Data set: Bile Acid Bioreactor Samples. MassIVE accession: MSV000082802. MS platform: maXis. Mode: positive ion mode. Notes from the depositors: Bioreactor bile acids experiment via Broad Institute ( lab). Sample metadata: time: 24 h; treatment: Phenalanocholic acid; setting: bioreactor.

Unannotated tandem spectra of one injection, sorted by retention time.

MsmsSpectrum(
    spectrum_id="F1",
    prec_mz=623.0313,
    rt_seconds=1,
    mz=[289.9437, 331.9541, 351.9612, 393.9701, 413.9766, 415.9725, 455.9871, 457.9838, 475.9935, 477.9886, 540.0052, 541.0103, 558.0146, 623.0316],
    intensity=[5, 9, 7, 16, 12, 14, 16, 7, 19, 34, 95, 13, 29, 100]
)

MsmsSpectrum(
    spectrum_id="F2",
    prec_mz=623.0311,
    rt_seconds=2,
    mz=[289.9450, 331.9547, 351.9626, 393.9701, 413.9763, 415.9734, 455.9866, 457.9808, 475.9932, 477.9890, 540.0055, 541.0067, 558.0170, 623.0311],
    intensity=[5, 7, 6, 16, 11, 13, 17, 6, 16, 35, 90, 13, 26, 100]
)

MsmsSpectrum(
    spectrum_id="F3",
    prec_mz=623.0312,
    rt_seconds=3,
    mz=[289.9426, 331.9536, 351.9605, 393.9696, 413.9766, 415.9719, 455.9873, 475.9926, 477.9898, 540.0063, 541.0098, 558.0164, 559.0222, 623.0319],
    intensity=[6, 10, 8, 20, 12, 12, 17, 21, 38, 98, 11, 31, 5, 100]
)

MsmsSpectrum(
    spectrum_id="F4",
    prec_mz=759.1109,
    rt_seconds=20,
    mz=[121.0650, 122.0668, 138.0905, 622.0297, 623.0303],
    intensity=[39, 5, 13, 100, 13]
)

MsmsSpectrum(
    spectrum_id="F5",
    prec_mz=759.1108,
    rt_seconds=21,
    mz=[121.0641, 122.0678, 138.0904, 622.0282, 623.0328, 624.0300],
    intensity=[42, 10, 14, 100, 13, 4]
)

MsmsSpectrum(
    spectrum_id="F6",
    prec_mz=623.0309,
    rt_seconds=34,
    mz=[331.9547, 351.9605, 353.9546, 393.9708, 413.9780, 415.9713, 455.9869, 475.9933, 477.9894, 478.9890, 540.0062, 541.0092, 558.0178, 623.0322],
    intensity=[8, 6, 5, 18, 13, 13, 16, 21, 39, 5, 95, 12, 28, 100]
)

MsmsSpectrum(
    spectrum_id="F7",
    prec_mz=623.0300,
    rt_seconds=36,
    mz=[331.9537, 351.9621, 393.9717, 413.9765, 415.9713, 455.9883, 457.9829, 475.9949, 477.9898, 540.0075, 541.0092, 558.0181, 623.0328],
    intensity=[8, 5, 18, 9, 10, 14, 6, 15, 28, 80, 9, 25, 100]
)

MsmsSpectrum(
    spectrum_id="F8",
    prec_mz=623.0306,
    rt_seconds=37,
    mz=[289.9429, 331.9526, 351.9593, 393.9701, 413.9785, 415.9711, 455.9887, 475.9933, 477.9898, 478.9869, 540.0060, 541.0090, 558.0184, 623.0322],
    intensity=[6, 9, 5, 19, 10, 11, 17, 20, 34, 5, 97, 10, 30, 100]
)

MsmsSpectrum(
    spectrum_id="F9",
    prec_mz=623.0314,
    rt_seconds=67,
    mz=[331.9547, 351.9613, 353.9557, 393.9708, 413.9753, 415.9711, 455.9883, 457.9819, 475.9916, 477.9889, 540.0055, 541.0073, 558.0165, 623.0303],
    intensity=[10, 8, 6, 21, 15, 16, 21, 6, 20, 40, 99, 11, 33, 100]
)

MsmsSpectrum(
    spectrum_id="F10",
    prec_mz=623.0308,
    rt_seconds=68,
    mz=[331.9520, 353.9546, 393.9709, 413.9747, 415.9739, 455.9887, 457.9795, 475.9938, 477.9900, 478.9903, 540.0053, 541.0054, 558.0170, 623.0320],
    intensity=[8, 5, 18, 12, 13, 15, 5, 20, 43, 5, 94, 11, 28, 100]
)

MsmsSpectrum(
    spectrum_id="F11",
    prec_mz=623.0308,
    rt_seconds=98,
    mz=[331.9543, 351.9611, 353.9554, 393.9718, 413.9787, 415.9721, 455.9883, 457.9849, 475.9939, 477.9915, 540.0066, 541.0106, 558.0164, 623.0326],
    intensity=[8, 7, 7, 18, 14, 12, 18, 6, 18, 38, 100, 9, 31, 96]
)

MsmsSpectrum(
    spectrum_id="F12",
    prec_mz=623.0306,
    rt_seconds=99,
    mz=[289.9435, 331.9543, 351.9606, 393.9700, 413.9764, 415.9720, 455.9883, 457.9822, 475.9929, 477.9893, 540.0063, 541.0093, 558.0184, 623.0330],
    intensity=[6, 9, 6, 21, 13, 12, 18, 6, 22, 42, 100, 10, 34, 88]
)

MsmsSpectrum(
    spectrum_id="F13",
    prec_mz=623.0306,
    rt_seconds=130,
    mz=[125.9920, 331.9539, 351.9595, 393.9730, 413.9778, 415.9737, 455.9884, 475.9949, 477.9891, 540.0056, 541.0104, 558.0176, 559.0187, 623.0317],
    intensity=[5, 9, 8, 17, 14, 16, 17, 20, 40, 100, 10, 32, 6, 99]
)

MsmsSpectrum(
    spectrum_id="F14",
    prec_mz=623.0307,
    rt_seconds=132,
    mz=[289.9424, 331.9536, 351.9601, 393.9698, 413.9774, 415.9734, 455.9867, 457.9848, 475.9935, 477.9904, 540.0053, 541.0093, 558.0159, 623.0312],
    intensity=[7, 9, 10, 20, 13, 13, 20, 5, 21, 40, 100, 10, 37, 94]
)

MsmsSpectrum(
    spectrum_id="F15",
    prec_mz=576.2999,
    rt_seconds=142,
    mz=[155.0907, 217.1209, 235.1197, 245.1299, 266.1256, 314.1706, 315.1773, 316.1815, 331.1597, 363.1786, 428.2139, 573.3152, 574.3163, 576.2999],
    intensity=[5, 25, 7, 8, 9, 100, 20, 5, 5, 7, 9, 9, 5, 9]
)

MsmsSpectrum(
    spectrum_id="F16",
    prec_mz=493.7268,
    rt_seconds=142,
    mz=[84.0465, 103.0587, 127.0898, 155.0802, 229.1575, 230.1127, 230.1639, 237.1076, 240.0994, 241.0843, 258.1082, 354.1337, 365.2196, 372.1544],
    intensity=[7, 6, 9, 24, 37, 100, 8, 6, 7, 9, 8, 7, 6, 8]
)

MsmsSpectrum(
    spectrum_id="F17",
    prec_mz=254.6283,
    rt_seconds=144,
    mz=[95.0614, 110.0718, 123.1124, 135.0921, 136.0764, 147.0842, 164.0524, 165.0629, 165.1004, 181.1045, 209.1033, 210.0606, 211.0611, 212.0606],
    intensity=[8, 21, 7, 6, 8, 6, 18, 12, 5, 5, 6, 100, 27, 6]
)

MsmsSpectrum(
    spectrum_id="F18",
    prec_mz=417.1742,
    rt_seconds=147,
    mz=[86.0956, 100.0227, 102.0561, 110.0685, 141.0997, 144.0851, 146.0274, 148.0609, 153.1015, 164.1053, 199.0903, 213.1253, 245.0892, 303.0936],
    intensity=[5, 13, 6, 6, 5, 7, 100, 12, 6, 7, 5, 6, 10, 5]
)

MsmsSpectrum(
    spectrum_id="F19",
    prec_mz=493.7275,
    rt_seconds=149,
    mz=[84.0440, 102.0528, 129.0656, 155.0827, 183.1495, 229.1559, 230.1121, 240.0992, 241.0822, 244.0926, 258.1098, 337.1101, 355.1238, 373.1536],
    intensity=[10, 12, 10, 19, 11, 100, 79, 17, 13, 21, 15, 11, 12, 10]
)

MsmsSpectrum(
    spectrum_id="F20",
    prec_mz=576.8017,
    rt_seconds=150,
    mz=[110.0725, 217.1232, 218.1230, 230.1181, 245.1278, 266.1252, 314.1737, 315.1763, 331.1611, 363.1807, 428.2134, 429.2151, 573.3089, 575.2824],
    intensity=[16, 92, 21, 14, 54, 12, 100, 16, 24, 13, 41, 12, 14, 29]
)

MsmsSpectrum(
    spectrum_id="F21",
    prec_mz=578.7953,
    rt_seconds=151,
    mz=[217.1189, 218.1196, 226.1200, 229.1150, 245.1325, 266.1302, 314.1719, 315.1757, 331.1636, 350.2045, 428.2072, 573.3167, 576.2834, 578.7940],
    intensity=[100, 10, 7, 4, 5, 5, 28, 4, 4, 7, 7, 5, 7, 13]
)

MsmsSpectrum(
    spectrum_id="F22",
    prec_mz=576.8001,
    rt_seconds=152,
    mz=[130.0482, 217.1195, 218.1265, 226.1154, 229.1546, 244.1288, 245.1279, 246.1298, 266.1216, 314.1730, 315.1689, 331.1630, 428.2121, 575.2877],
    intensity=[7, 100, 10, 6, 5, 5, 16, 5, 10, 27, 9, 8, 17, 15]
)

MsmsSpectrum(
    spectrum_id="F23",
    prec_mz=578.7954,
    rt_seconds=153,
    mz=[199.1082, 217.1178, 218.1184, 226.1223, 231.0994, 245.1270, 308.1972, 314.1695, 331.1613, 354.1754, 575.2768, 576.2826, 577.2518, 578.7980],
    intensity=[3, 100, 7, 6, 4, 6, 3, 17, 5, 8, 4, 4, 3, 12]
)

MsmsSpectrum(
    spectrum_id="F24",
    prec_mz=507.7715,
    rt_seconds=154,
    mz=[110.0705, 217.1192, 244.1660, 266.1273, 267.1258, 314.1707, 315.1735, 316.1743, 345.1652, 363.1813, 474.2117, 476.2574, 477.2627, 491.2365],
    intensity=[11, 53, 7, 10, 7, 100, 10, 6, 8, 14, 16, 13, 6, 13]
)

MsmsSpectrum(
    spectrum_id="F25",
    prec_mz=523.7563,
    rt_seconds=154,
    mz=[130.0448, 186.0829, 195.1118, 211.1457, 213.1203, 217.1172, 218.1216, 226.0849, 242.1481, 243.1031, 244.1285, 245.1153, 314.1713, 315.1679],
    intensity=[6, 9, 8, 16, 7, 85, 12, 7, 7, 7, 11, 8, 100, 23]
)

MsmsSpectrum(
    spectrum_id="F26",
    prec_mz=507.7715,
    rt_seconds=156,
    mz=[110.0698, 199.1101, 209.0887, 217.1180, 218.1214, 249.1003, 266.1237, 314.1717, 315.1729, 363.1799, 473.2292, 474.2128, 475.2104, 476.2615],
    intensity=[8, 6, 6, 68, 13, 6, 21, 100, 15, 21, 8, 21, 12, 16]
)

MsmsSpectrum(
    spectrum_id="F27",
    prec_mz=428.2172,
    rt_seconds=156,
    mz=[101.0717, 110.0708, 166.0624, 183.1481, 199.1089, 217.1199, 235.1214, 266.1262, 269.1083, 296.1608, 314.1688, 363.1779, 397.1642, 398.1603],
    intensity=[32, 56, 41, 72, 48, 90, 27, 40, 100, 34, 27, 43, 59, 26]
)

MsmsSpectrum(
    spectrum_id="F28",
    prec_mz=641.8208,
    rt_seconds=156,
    mz=[217.1198, 242.1545, 269.1079, 276.1271, 314.1706, 315.1734, 332.1380, 397.1659, 399.1699, 522.1752, 555.3112, 638.2951, 640.2991, 641.8192],
    intensity=[18, 5, 11, 6, 100, 13, 6, 6, 5, 5, 5, 4, 5, 9]
)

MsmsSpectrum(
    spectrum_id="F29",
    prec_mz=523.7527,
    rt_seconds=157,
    mz=[129.1008, 133.0606, 171.0772, 199.1109, 211.1411, 217.1174, 218.1220, 229.1169, 244.0932, 244.1301, 245.1135, 246.1199, 314.1695, 490.2865],
    intensity=[5, 8, 4, 10, 5, 100, 7, 8, 11, 7, 17, 5, 30, 4]
)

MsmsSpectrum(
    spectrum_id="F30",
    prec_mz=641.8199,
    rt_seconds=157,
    mz=[166.1217, 175.1078, 212.1051, 217.1175, 244.1318, 262.1091, 269.1071, 314.1704, 315.1732, 332.1410, 397.1325, 397.1588, 398.1577, 524.3105],
    intensity=[10, 7, 8, 31, 20, 8, 19, 100, 14, 9, 8, 11, 7, 12]
)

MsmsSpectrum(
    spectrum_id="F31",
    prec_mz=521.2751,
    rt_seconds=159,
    mz=[129.1034, 133.0655, 199.1054, 201.1247, 217.1187, 218.1202, 229.1211, 231.1001, 244.0909, 244.1296, 245.1135, 246.1220, 314.1681, 443.2103],
    intensity=[14, 10, 9, 21, 100, 11, 16, 5, 9, 9, 31, 7, 8, 7]
)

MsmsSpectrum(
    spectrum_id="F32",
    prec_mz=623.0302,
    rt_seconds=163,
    mz=[331.9541, 351.9619, 353.9581, 393.9702, 413.9776, 415.9738, 455.9865, 475.9940, 477.9913, 478.9887, 540.0069, 541.0070, 558.0175, 623.0322],
    intensity=[9, 5, 5, 14, 8, 8, 15, 17, 29, 4, 85, 10, 23, 100]
)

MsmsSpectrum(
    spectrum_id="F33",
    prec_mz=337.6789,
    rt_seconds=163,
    mz=[120.0792, 129.1037, 130.0519, 136.0750, 143.1170, 144.1235, 147.0769, 171.1135, 199.1090, 227.1031, 233.1279, 234.1315, 244.1288, 261.1270],
    intensity=[6, 4, 21, 22, 51, 4, 57, 11, 5, 26, 45, 10, 100, 8]
)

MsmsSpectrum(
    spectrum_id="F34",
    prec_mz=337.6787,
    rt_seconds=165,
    mz=[84.0453, 115.0862, 130.0492, 136.0757, 143.1173, 144.1214, 147.0764, 171.1132, 227.1021, 233.1287, 234.1360, 244.1299, 245.1322, 261.1243],
    intensity=[5, 4, 35, 31, 68, 4, 71, 8, 29, 52, 7, 100, 12, 17]
)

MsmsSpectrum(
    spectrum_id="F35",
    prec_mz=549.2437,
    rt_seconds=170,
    mz=[147.0773, 183.1478, 211.1427, 213.0865, 215.1366, 229.1546, 230.1567, 241.0823, 244.0965, 244.1296, 310.2103, 343.1955, 369.1378, 483.1856],
    intensity=[6, 6, 13, 6, 6, 51, 5, 8, 5, 100, 6, 8, 10, 4]
)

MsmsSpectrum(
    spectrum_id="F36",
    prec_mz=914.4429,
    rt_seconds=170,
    mz=[217.1191, 288.1248, 394.1837, 468.2414, 560.2905, 585.2534, 586.2404, 670.3483, 680.3187, 698.3380, 699.3459, 700.3400, 795.3967, 914.4439],
    intensity=[4, 4, 4, 4, 4, 10, 5, 11, 7, 64, 23, 4, 4, 100]
)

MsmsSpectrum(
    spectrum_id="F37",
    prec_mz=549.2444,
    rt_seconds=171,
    mz=[183.1489, 211.1417, 215.1373, 217.0820, 229.1541, 230.1581, 241.0825, 244.0972, 244.1298, 245.0762, 310.2134, 369.1414, 463.2612, 493.2638],
    intensity=[6, 18, 10, 5, 45, 5, 8, 5, 100, 14, 5, 5, 6, 8]
)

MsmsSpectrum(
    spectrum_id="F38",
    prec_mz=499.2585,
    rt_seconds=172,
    mz=[110.0710, 195.1110, 199.1081, 217.1181, 218.1240, 266.1266, 296.1618, 314.1714, 315.1735, 346.1519, 363.1757, 446.2134, 474.2102, 475.2104],
    intensity=[9, 8, 8, 100, 8, 12, 10, 91, 16, 19, 19, 14, 69, 18]
)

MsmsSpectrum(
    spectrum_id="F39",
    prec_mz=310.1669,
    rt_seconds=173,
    mz=[84.0809, 104.0528, 120.0812, 121.0835, 129.1030, 130.0853, 147.1133, 153.1030, 217.1333, 226.1564, 244.1666, 245.1317, 245.1700, 300.1721],
    intensity=[15, 32, 23, 11, 43, 26, 64, 7, 55, 20, 100, 12, 15, 16]
)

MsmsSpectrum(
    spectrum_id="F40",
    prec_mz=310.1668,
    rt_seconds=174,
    mz=[84.0805, 104.0528, 120.0809, 129.1022, 130.0856, 147.1127, 209.1279, 217.1334, 218.1371, 226.1541, 244.1657, 245.1290, 245.1690, 300.1693],
    intensity=[12, 21, 20, 22, 24, 47, 6, 40, 8, 15, 100, 9, 13, 10]
)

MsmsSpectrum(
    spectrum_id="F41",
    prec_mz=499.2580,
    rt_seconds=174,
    mz=[110.0715, 199.1096, 217.1185, 218.1210, 266.1237, 296.1593, 314.1717, 315.1724, 328.6815, 346.1514, 363.1767, 446.2150, 474.2074, 475.2105],
    intensity=[6, 5, 72, 7, 9, 14, 100, 16, 5, 19, 16, 10, 52, 15]
)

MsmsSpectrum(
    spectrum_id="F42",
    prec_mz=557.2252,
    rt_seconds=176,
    mz=[101.0705, 173.1269, 174.1274, 201.1202, 203.0996, 213.0883, 213.1273, 215.1402, 229.1552, 230.1131, 244.1313, 245.1142, 246.1176, 247.1174],
    intensity=[8, 63, 11, 19, 11, 9, 8, 9, 8, 13, 13, 100, 18, 11]
)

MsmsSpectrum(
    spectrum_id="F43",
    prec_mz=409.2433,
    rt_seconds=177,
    mz=[130.0486, 139.1227, 153.1029, 167.1186, 169.1310, 181.0962, 195.1094, 197.1283, 198.1129, 212.1269, 215.1411, 216.1260, 217.1095, 311.1991],
    intensity=[14, 100, 40, 15, 15, 9, 17, 14, 10, 9, 25, 12, 8, 11]
)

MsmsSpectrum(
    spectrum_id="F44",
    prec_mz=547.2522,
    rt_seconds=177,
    mz=[110.0706, 136.0761, 143.1165, 155.0837, 183.1490, 211.1430, 215.1395, 219.0813, 233.1279, 245.1094, 261.1209, 262.1254, 279.1360, 300.1880],
    intensity=[22, 16, 15, 16, 49, 22, 41, 19, 100, 20, 41, 22, 24, 26]
)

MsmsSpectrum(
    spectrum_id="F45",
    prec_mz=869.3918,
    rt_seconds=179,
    mz=[230.1131, 244.1311, 296.1217, 324.1542, 409.2444, 428.2165, 437.2388, 522.2172, 523.2317, 607.3055, 635.3010, 670.3416, 671.3228, 851.3786],
    intensity=[38, 21, 31, 84, 26, 20, 30, 100, 30, 33, 60, 36, 20, 21]
)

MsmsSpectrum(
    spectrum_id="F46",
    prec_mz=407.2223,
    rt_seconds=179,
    mz=[130.0494, 147.0755, 159.0747, 183.1502, 187.0691, 197.1302, 199.1059, 211.1434, 215.1378, 217.1180, 244.1301, 294.1782, 312.1889, 359.1926],
    intensity=[15, 18, 41, 100, 31, 17, 16, 78, 25, 98, 28, 18, 20, 19]
)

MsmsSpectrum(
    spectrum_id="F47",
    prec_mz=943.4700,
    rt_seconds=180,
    mz=[230.1138, 284.1245, 369.2153, 397.2104, 496.2794, 497.2502, 582.3268, 610.3146, 625.3163, 710.3909, 730.3624, 731.3627, 838.4381, 943.4689],
    intensity=[21, 28, 10, 28, 19, 10, 9, 21, 17, 12, 100, 35, 10, 68]
)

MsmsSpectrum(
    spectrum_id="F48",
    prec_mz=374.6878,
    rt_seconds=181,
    mz=[102.0550, 104.0526, 129.1008, 130.0864, 147.1124, 167.0807, 168.0868, 185.0923, 217.1339, 226.1541, 233.0963, 244.1653, 245.1290, 245.1687],
    intensity=[7, 7, 15, 12, 27, 58, 8, 51, 35, 17, 15, 100, 13, 14]
)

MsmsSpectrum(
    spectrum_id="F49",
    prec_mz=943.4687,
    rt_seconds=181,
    mz=[213.0874, 230.1119, 244.1344, 284.1244, 311.1654, 397.2118, 496.2801, 497.2737, 625.3149, 643.3469, 730.3640, 731.3697, 732.3781, 943.4750],
    intensity=[11, 24, 12, 18, 15, 33, 35, 14, 13, 11, 100, 26, 12, 72]
)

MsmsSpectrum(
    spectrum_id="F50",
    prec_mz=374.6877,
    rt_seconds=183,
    mz=[104.0528, 120.0805, 122.0583, 129.1025, 130.0874, 147.1131, 167.0816, 185.0927, 217.1338, 226.1545, 233.0960, 244.1658, 245.1283, 245.1688],
    intensity=[8, 7, 8, 20, 7, 31, 84, 47, 28, 15, 14, 100, 14, 13]
)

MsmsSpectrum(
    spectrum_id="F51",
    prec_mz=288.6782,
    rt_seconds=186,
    mz=[93.0440, 110.0716, 116.0699, 138.0639, 178.1327, 178.2186, 179.1418, 181.1092, 193.1361, 206.1296, 223.1549, 224.1560, 234.1285, 251.1484],
    intensity=[6, 100, 15, 12, 39, 4, 7, 6, 4, 12, 37, 11, 10, 16]
)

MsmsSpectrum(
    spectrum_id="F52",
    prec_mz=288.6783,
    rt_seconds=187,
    mz=[86.0966, 95.0610, 110.0711, 111.0760, 116.0683, 138.0675, 178.1336, 179.1393, 181.1066, 206.1261, 223.1529, 224.1622, 234.1436, 251.1494],
    intensity=[5, 11, 100, 8, 20, 7, 34, 5, 5, 4, 31, 7, 6, 11]
)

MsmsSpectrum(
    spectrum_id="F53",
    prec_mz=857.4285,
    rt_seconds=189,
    mz=[229.1546, 230.1147, 284.1257, 285.1330, 369.2115, 397.2078, 496.2778, 498.2116, 610.3177, 611.3056, 643.3287, 644.3336, 710.3759, 857.4285],
    intensity=[12, 22, 25, 10, 22, 35, 27, 12, 14, 13, 100, 27, 11, 10]
)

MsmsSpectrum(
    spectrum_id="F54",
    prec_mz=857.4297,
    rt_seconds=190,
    mz=[155.0811, 214.1237, 230.1162, 284.1236, 369.2109, 397.2084, 399.2145, 496.2732, 497.2855, 611.2956, 643.3280, 644.3348, 710.3801, 857.4266],
    intensity=[6, 7, 25, 41, 9, 32, 6, 13, 10, 10, 100, 40, 13, 22]
)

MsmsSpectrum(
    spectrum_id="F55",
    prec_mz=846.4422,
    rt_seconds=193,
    mz=[230.1140, 245.1141, 351.1534, 435.2223, 464.2450, 500.2573, 533.2904, 563.3087, 564.3046, 599.3250, 617.3483, 792.4103, 793.4151, 828.4314],
    intensity=[100, 10, 9, 9, 14, 11, 23, 35, 15, 17, 12, 16, 10, 10]
)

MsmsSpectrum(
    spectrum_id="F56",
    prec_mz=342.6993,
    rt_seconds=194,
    mz=[86.0948, 102.0549, 133.0591, 183.1492, 185.1657, 197.1271, 213.0857, 215.1388, 216.1428, 229.1554, 230.1139, 231.1133, 243.1334, 244.1379],
    intensity=[10, 4, 5, 9, 9, 5, 30, 79, 9, 7, 24, 5, 100, 11]
)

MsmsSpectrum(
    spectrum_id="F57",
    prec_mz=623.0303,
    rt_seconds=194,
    mz=[331.9560, 353.9551, 393.9700, 413.9772, 415.9744, 455.9869, 457.9905, 475.9941, 477.9872, 540.0067, 541.0076, 558.0182, 559.0165, 623.0314],
    intensity=[8, 5, 20, 11, 12, 15, 5, 12, 29, 97, 12, 24, 4, 100]
)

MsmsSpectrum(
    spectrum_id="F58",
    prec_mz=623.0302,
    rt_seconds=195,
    mz=[290.9262, 331.9532, 351.9580, 393.9700, 413.9734, 415.9714, 455.9880, 457.9841, 475.9922, 477.9913, 540.0071, 541.0090, 558.0153, 623.0308],
    intensity=[4, 6, 6, 16, 10, 11, 11, 5, 18, 31, 80, 8, 29, 100]
)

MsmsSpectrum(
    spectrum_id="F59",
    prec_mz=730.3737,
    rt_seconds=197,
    mz=[186.1225, 217.1340, 230.1117, 245.1168, 284.1277, 316.1462, 357.1575, 369.2126, 397.2055, 486.2713, 489.2296, 514.2898, 515.2888, 730.3728],
    intensity=[25, 23, 35, 100, 92, 17, 22, 18, 56, 35, 18, 61, 24, 27]
)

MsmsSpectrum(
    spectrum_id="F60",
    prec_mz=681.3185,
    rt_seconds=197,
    mz=[185.1665, 213.0877, 215.1324, 216.1468, 229.1549, 230.1138, 243.1340, 244.1293, 326.2073, 328.2281, 356.2158, 455.2915, 552.2694, 681.3181],
    intensity=[12, 19, 9, 10, 18, 100, 92, 11, 17, 10, 37, 11, 11, 48]
)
